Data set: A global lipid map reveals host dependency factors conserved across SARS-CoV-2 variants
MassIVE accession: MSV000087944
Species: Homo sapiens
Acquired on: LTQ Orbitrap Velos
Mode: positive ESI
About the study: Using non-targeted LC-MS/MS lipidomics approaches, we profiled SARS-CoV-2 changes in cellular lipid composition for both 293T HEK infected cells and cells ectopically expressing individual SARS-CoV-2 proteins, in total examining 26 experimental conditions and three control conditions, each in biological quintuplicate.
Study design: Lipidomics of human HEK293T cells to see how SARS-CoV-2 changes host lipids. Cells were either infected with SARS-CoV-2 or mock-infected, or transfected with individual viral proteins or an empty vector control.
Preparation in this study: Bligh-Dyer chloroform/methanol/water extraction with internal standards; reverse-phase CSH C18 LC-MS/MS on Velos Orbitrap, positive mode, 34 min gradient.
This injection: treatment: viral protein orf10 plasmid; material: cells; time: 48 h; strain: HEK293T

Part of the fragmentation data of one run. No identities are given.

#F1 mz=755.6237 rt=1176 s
[184.057]=100, [185.055]=26, [696.506]=18, [186.071]=9, [695.453]=7, [572.580]=4

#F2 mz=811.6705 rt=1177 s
[184.074]=100, [185.078]=18, [208.000]=13, [186.079]=10, [529.249]=10, [167.981]=9, [768.476]=7, [327.230]=6, [185.992]=6, [350.218]=6, [464.229]=5, [507.273]=5, [463.230]=4, [506.272]=4

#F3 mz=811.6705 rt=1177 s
[753.612]=100, [528.235]=18, [714.683]=14, [529.278]=11, [794.601]=11, [752.652]=10, [207.962]=9, [506.352]=9, [184.107]=8, [769.413]=7, [768.349]=6, [725.776]=4, [464.307]=4, [605.734]=4

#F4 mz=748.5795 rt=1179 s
[184.074]=100, [185.078]=24, [186.079]=10, [184.098]=2

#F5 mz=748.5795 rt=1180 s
[184.048]=100, [185.047]=26, [186.025]=10, [624.620]=5

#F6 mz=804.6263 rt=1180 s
[184.074]=100, [605.553]=22, [619.564]=14, [475.213]=6, [102.055]=6, [343.196]=5, [323.987]=4, [278.786]=4, [751.012]=4, [666.588]=4, [570.079]=4, [285.035]=4, [712.746]=4, [104.006]=4

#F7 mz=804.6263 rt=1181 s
[605.632]=100, [619.611]=41, [746.647]=30, [761.539]=14, [663.493]=12, [184.075]=7, [745.520]=7, [621.657]=3, [631.527]=3

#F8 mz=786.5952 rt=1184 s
[184.048]=100, [185.025]=24, [727.501]=9, [726.505]=9, [186.059]=6, [504.324]=4

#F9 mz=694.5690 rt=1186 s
[184.074]=100, [185.078]=29, [186.079]=12

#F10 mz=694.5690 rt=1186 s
[184.034]=100, [185.021]=33, [186.040]=14

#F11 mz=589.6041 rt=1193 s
[531.554]=100, [513.556]=52, [530.006]=26, [251.229]=12, [339.394]=11, [571.522]=8, [194.165]=7, [572.679]=7, [535.534]=6, [135.112]=5, [151.105]=5, [247.284]=4, [187.101]=3, [547.804]=3

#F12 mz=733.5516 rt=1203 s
[164.009]=100, [570.551]=78, [592.533]=76, [120.967]=46, [690.510]=22, [184.074]=11, [733.552]=6, [448.284]=6, [145.999]=5, [401.209]=4, [610.543]=3, [225.223]=3, [272.298]=3, [419.219]=3

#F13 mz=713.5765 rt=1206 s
[572.533]=100, [571.566]=16, [570.553]=11

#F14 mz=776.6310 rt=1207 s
[391.271]=100, [390.256]=66, [392.264]=57, [386.250]=44, [758.551]=32, [717.547]=24, [387.273]=21, [385.278]=20, [591.490]=16, [635.562]=14, [733.501]=6, [183.971]=4, [577.596]=4, [293.250]=3

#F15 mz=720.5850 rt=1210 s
[184.074]=100, [185.078]=26, [186.079]=11

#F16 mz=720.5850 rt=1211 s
[184.026]=100, [185.033]=29, [186.054]=12

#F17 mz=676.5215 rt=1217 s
[312.263]=100, [311.260]=62, [313.266]=62, [365.266]=12, [366.270]=10, [267.289]=9, [364.263]=9, [266.286]=7, [535.512]=4, [95.086]=4, [135.118]=4, [268.292]=3, [121.102]=3, [124.938]=3

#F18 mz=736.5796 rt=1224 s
[184.074]=100, [185.078]=26, [186.079]=10

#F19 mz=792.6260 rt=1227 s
[734.595]=100, [651.545]=83, [733.494]=51, [607.593]=27, [184.001]=12, [774.651]=8, [749.524]=7, [606.663]=5, [605.730]=3

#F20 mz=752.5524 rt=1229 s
[365.314]=100, [364.326]=68, [734.600]=60, [388.353]=51, [366.324]=42, [389.358]=40, [391.318]=39, [387.383]=27, [390.399]=26, [392.307]=24, [709.529]=11, [362.337]=11, [693.632]=7, [611.532]=6

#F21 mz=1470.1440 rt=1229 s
[735.565]=100, [734.538]=63, [736.565]=55, [749.581]=15, [748.554]=8, [750.586]=8, [918.653]=7, [1411.142]=5, [917.802]=4, [919.690]=3

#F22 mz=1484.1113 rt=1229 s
[1117.548]=100, [750.477]=35, [764.519]=27, [757.502]=25, [748.616]=25, [747.788]=24, [491.243]=17, [746.665]=12, [780.672]=11, [758.503]=10, [766.693]=10, [739.685]=6, [763.619]=4

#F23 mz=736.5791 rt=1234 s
[184.074]=100, [185.078]=27, [186.079]=11

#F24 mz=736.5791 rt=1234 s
[184.054]=100, [185.052]=29, [186.047]=11

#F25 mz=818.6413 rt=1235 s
[760.588]=100, [184.052]=35, [677.659]=12, [578.503]=4, [633.627]=3

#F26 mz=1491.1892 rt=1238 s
[943.693]=100, [760.578]=98, [731.610]=55, [943.061]=21, [774.570]=11, [730.594]=8, [761.608]=5, [745.611]=4, [713.661]=2, [941.941]=2

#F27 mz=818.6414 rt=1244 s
[760.705]=100, [633.634]=24, [760.089]=22, [677.659]=11

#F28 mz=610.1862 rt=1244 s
[355.072]=100, [285.011]=33, [299.063]=28, [221.086]=24, [239.096]=22, [149.046]=17, [400.987]=11, [418.998]=11, [415.039]=10, [281.053]=10, [167.056]=9, [91.058]=8, [344.978]=7, [225.044]=3

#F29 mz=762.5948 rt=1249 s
[184.074]=100, [185.078]=26, [186.079]=10

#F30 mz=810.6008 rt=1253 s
[750.859]=100, [751.808]=61, [749.812]=20, [626.641]=20, [184.104]=11, [627.625]=7, [625.690]=3
